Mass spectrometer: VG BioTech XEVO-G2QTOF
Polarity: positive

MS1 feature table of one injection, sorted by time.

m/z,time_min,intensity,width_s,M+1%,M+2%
110.522,6.99,3.8e2,1,-,-
158.001,7.00,4.8e2,1,-,-
111.523,7.00,4.2e2,1,-,-
159.965,7.00,4.3e2,1,-,-
111.520,7.00,3.5e2,1,-,-
184.986,7.00,3.7e2,7,15,-
128.952,7.00,3.2e2,2,-,-
228.198,7.01,3.6e2,1,-,-
158.003,7.02,4.8e2,6,-,-
159.966,7.02,3.0e2,3,-,-
182.987,7.03,5.3e2,1,-,-
169.977,7.04,4.0e2,2,-,-
113.016,7.04,2.7e2,1,-,-
199.989,7.06,5.7e2,4,-,-
141.962,7.06,3.8e2,1,-,-
137.988,7.06,4.0e2,3,-,-
113.963,7.06,3.5e2,2,-,-
171.994,7.06,3.4e2,1,-,-
110.519,7.06,3.0e2,3,-,-
111.521,7.07,3.7e2,3,-,-
169.979,7.07,3.1e2,2,-,-
141.959,7.07,4.6e2,2,-,-
158.003,7.07,4.6e2,2,-,-
184.986,7.09,5.2e2,1,-,-
223.989,7.09,2.7e2,1,-,-
110.522,7.09,2.7e2,1,-,-
182.963,7.09,3.0e2,1,-,-
156.967,7.10,3.0e2,1,-,-
184.990,7.10,2.9e2,1,-,-
126.972,7.10,2.7e2,0,-,-
184.987,7.12,4.1e2,2,-,-
139.988,7.12,3.0e2,1,-,-
171.994,7.13,5.0e2,1,-,-
186.982,7.13,3.0e2,0,-,-
111.523,7.14,2.7e2,2,-,-
113.016,7.14,3.0e2,2,-,-
228.200,7.14,4.3e2,1,-,-
128.951,7.15,4.9e2,5,-,-
159.966,7.15,4.8e2,3,-,-
234.098,7.15,4.8e2,2,-,-
154.991,7.17,5.4e2,2,-,-
112.519,7.17,2.7e2,2,-,-
279.098,7.17,2.9e2,3,-,-
137.988,7.18,3.4e2,3,-,-
182.990,7.19,3.7e2,1,-,-
110.520,7.19,3.2e2,1,-,-
141.956,7.19,3.8e2,1,-,-
113.964,7.19,3.1e2,4,-,-
111.521,7.20,3.4e2,1,-,-
199.989,7.20,4.7e2,1,-,-
156.966,7.20,2.7e2,0,-,-
159.969,7.20,2.8e2,3,-,-
171.993,7.20,5.1e2,1,-,-
139.989,7.20,3.2e2,2,-,-
159.964,7.20,2.7e2,1,-,-
158.002,7.20,4.2e2,1,-,-
171.149,7.21,3.4e2,0,-,-
186.984,7.21,2.7e2,2,-,-
110.520,7.22,4.3e2,1,-,-
171.149,7.23,3.8e2,2,-,-
169.978,7.23,3.3e2,2,-,-
113.966,7.23,3.3e2,1,-,-
186.982,7.23,3.1e2,1,-,-
182.983,7.24,5.0e2,2,-,-
154.990,7.24,4.8e2,2,-,-
141.959,7.26,6.1e2,1,-,-
137.988,7.27,3.4e2,1,-,-
110.523,7.27,2.7e2,2,-,-
171.151,7.27,2.8e2,3,-,-
111.985,7.27,2.8e2,1,-,-
182.986,7.27,5.5e2,2,-,-
157.999,7.27,2.8e2,1,-,-
169.976,7.28,3.2e2,3,-,-
182.993,7.28,2.8e2,1,-,-
111.521,7.28,3.5e2,1,-,-
182.983,7.29,4.8e2,1,-,-
199.986,7.30,4.0e2,2,18,-
140.998,7.30,3.9e2,1,-,-
158.026,7.30,3.6e2,2,21,-
113.964,7.31,3.8e2,1,-,-
156.966,7.31,2.8e2,2,-,-
199.990,7.31,3.5e2,1,-,-
158.005,7.31,3.3e2,1,-,-
128.949,7.32,3.5e2,1,-,-
158.028,7.32,5.9e2,2,13,-
111.523,7.32,4.5e2,1,-,-
130.009,7.32,4.1e2,1,-,-
128.952,7.33,4.0e2,3,-,-
184.982,7.33,3.5e2,1,-,-
176.972,7.33,2.7e2,3,-,-
113.964,7.34,3.2e2,4,-,-
158.023,7.34,2.7e2,1,-,-
199.984,7.34,3.2e2,1,-,-
158.000,7.34,3.0e2,1,-,-
199.991,7.35,4.1e2,2,-,-
140.998,7.35,3.3e2,1,-,-
156.964,7.35,3.0e2,1,-,-
171.994,7.35,4.7e2,1,-,-
158.003,7.36,3.2e2,4,-,-
169.977,7.36,3.3e2,4,-,-
